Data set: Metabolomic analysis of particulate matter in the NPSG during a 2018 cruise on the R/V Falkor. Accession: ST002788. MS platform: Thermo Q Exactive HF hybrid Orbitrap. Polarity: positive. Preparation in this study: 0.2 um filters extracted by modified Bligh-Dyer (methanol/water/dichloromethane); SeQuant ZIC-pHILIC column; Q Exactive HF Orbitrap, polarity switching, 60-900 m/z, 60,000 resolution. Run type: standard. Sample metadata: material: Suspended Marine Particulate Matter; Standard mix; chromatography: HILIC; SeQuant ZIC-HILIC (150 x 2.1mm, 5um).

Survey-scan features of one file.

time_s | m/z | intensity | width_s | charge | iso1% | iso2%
383 | 137.071 | 4.9e4 | 10 | - | - | -
383 | 268.155 | 4.7e4 | 6 | - | - | -
384 | 100.937 | 9.3e4 | 17 | - | - | -
384 | 179.625 | 7.2e4 | 13 | - | - | -
384 | 196.133 | 5.6e4 | 17 | - | - | -
384 | 150.103 | 5.2e4 | 47 | - | - | -
384 | 207.124 | 4.8e4 | 5 | - | - | -
386 | 119.992 | 1.8e5 | 16 | - | - | -
386 | 95.049 | 6.6e4 | 6 | - | - | -
386 | 397.974 | 4.5e4 | 11 | - | - | -
387 | 163.981 | 1.3e5 | 18 | - | - | -
387 | 229.107 | 8.1e4 | 70 | - | - | -
387 | 178.388 | 7.8e4 | 11 | - | - | -
387 | 313.044 | 7.1e4 | 62 | - | - | -
387 | 104.969 | 6.7e4 | 13 | - | - | -
387 | 203.092 | 6.6e4 | 48 | - | - | -
387 | 280.176 | 6.4e4 | 40 | - | - | -
387 | 267.050 | 5.6e4 | 39 | - | - | -
387 | 396.223 | 5.5e4 | 8 | - | - | -
387 | 148.958 | 5.4e4 | 11 | - | - | -
387 | 308.207 | 4.6e4 | 10 | - | - | -
387 | 241.004 | 6.6e4 | 65 | - | - | -
387 | 105.074 | 6.2e4 | 108 | - | - | -
387 | 147.081 | 4.6e4 | 20 | - | - | -
387 | 394.207 | 4.3e4 | 13 | - | - | -
387 | 434.238 | 4.1e4 | 6 | - | - | -
388 | 248.043 | 5.8e4 | 21 | - | - | -
388 | 408.259 | 5.2e4 | 26 | - | - | -
388 | 111.040 | 4.3e4 | 8 | - | - | -
388 | 329.158 | 3.8e4 | 5 | - | - | -
389 | 217.545 | 6.5e4 | 6 | - | - | -
389 | 115.948 | 6.3e4 | 14 | - | - | -
389 | 334.222 | 5.9e4 | 48 | - | - | -
389 | 138.066 | 5.5e4 | 11 | - | - | -
391 | 153.102 | 6.5e4 | 24 | - | - | -
391 | 158.081 | 5.9e4 | 34 | - | - | -
391 | 115.557 | 5.5e4 | 8 | - | - | -
392 | 114.067 | 5.3e4 | 34 | - | - | -
392 | 295.191 | 5.1e4 | 9 | - | - | -
392 | 113.096 | 5.0e4 | 37 | - | - | -
392 | 209.066 | 4.9e4 | 7 | - | - | -
392 | 168.113 | 4.7e4 | 9 | - | - | -
392 | 324.165 | 4.4e4 | 8 | - | - | -
393 | 220.118 | 6.5e4 | 113 | - | - | -
393 | 173.081 | 5.6e4 | 23 | - | - | -
393 | 475.109 | 5.1e4 | 15 | - | - | -
393 | 218.103 | 5.0e4 | 17 | - | - | -
393 | 266.053 | 4.8e4 | 18 | - | - | -
393 | 448.254 | 3.9e4 | 7 | - | - | -
393 | 183.161 | 3.8e4 | 13 | - | - | -
394 | 434.083 | 1.4e5 | 17 | 1 | 28 | -
394 | 202.108 | 6.3e4 | 90 | - | - | -
394 | 243.207 | 5.2e4 | 5 | - | - | -
394 | 287.149 | 5.2e4 | 39 | - | - | -
394 | 100.040 | 5.1e4 | 74 | - | - | -
394 | 141.066 | 5.0e4 | 6 | - | - | -
394 | 239.164 | 4.9e4 | 21 | - | - | -
394 | 207.102 | 4.4e4 | 7 | - | - | -
394 | 147.085 | 4.3e4 | 10 | - | - | -
395 | 95.049 | 8.3e4 | 9 | - | - | -
395 | 264.018 | 7.3e4 | 41 | - | - | -
395 | 126.078 | 6.7e4 | 126 | - | - | -
395 | 149.133 | 5.3e4 | 18 | - | - | -
395 | 268.104 | 4.1e4 | 23 | - | - | -
395 | 360.238 | 3.7e4 | 7 | - | - | -
396 | 117.055 | 7.2e4 | 20 | - | - | -
396 | 580.040 | 6.5e4 | 11 | - | - | -
396 | 167.154 | 5.1e4 | 18 | - | - | -
397 | 251.128 | 4.4e4 | 25 | - | - | -
399 | 85.077 | 6.7e4 | 19 | - | - | -
399 | 240.022 | 4.6e4 | 6 | - | - | -
399 | 152.057 | 4.7e4 | 6 | - | - | -
399 | 119.069 | 4.2e4 | 5 | - | - | -
399 | 125.020 | 3.9e4 | 5 | - | - | -
400 | 138.103 | 5.8e4 | 59 | - | - | -
400 | 338.145 | 5.7e4 | 22 | - | - | -
401 | 122.547 | 6.9e4 | 48 | - | - | -
401 | 239.164 | 5.7e4 | 45 | - | - | -
401 | 357.099 | 5.2e4 | 47 | - | - | -
401 | 172.181 | 4.9e4 | 15 | - | - | -
401 | 138.066 | 4.9e4 | 23 | - | - | -
401 | 188.092 | 4.7e4 | 12 | - | - | -
401 | 438.270 | 4.6e4 | 10 | - | - | -
401 | 311.186 | 4.6e4 | 12 | - | - | -
402 | 294.155 | 6.0e4 | 58 | - | - | -
402 | 243.207 | 4.9e4 | 14 | - | - | -
402 | 97.040 | 4.8e4 | 13 | - | - | -
402 | 193.134 | 4.6e4 | 5 | - | - | -
402 | 158.081 | 4.6e4 | 18 | - | - | -
403 | 138.042 | 8.5e4 | 9 | - | - | -
403 | 64.017 | 4.3e4 | 11 | - | - | -
403 | 337.205 | 3.8e4 | 9 | - | - | -
404 | 313.143 | 4.9e4 | 13 | - | - | -
404 | 207.102 | 4.3e4 | 6 | - | - | -
405 | 272.150 | 6.4e4 | 19 | - | - | -
405 | 147.117 | 5.2e4 | 29 | - | - | -
405 | 106.066 | 4.4e4 | 6 | - | - | -
405 | 244.191 | 4.2e4 | 15 | - | - | -
405 | 136.022 | 4.1e4 | 15 | - | - | -
405 | 96.056 | 3.6e4 | 9 | - | - | -
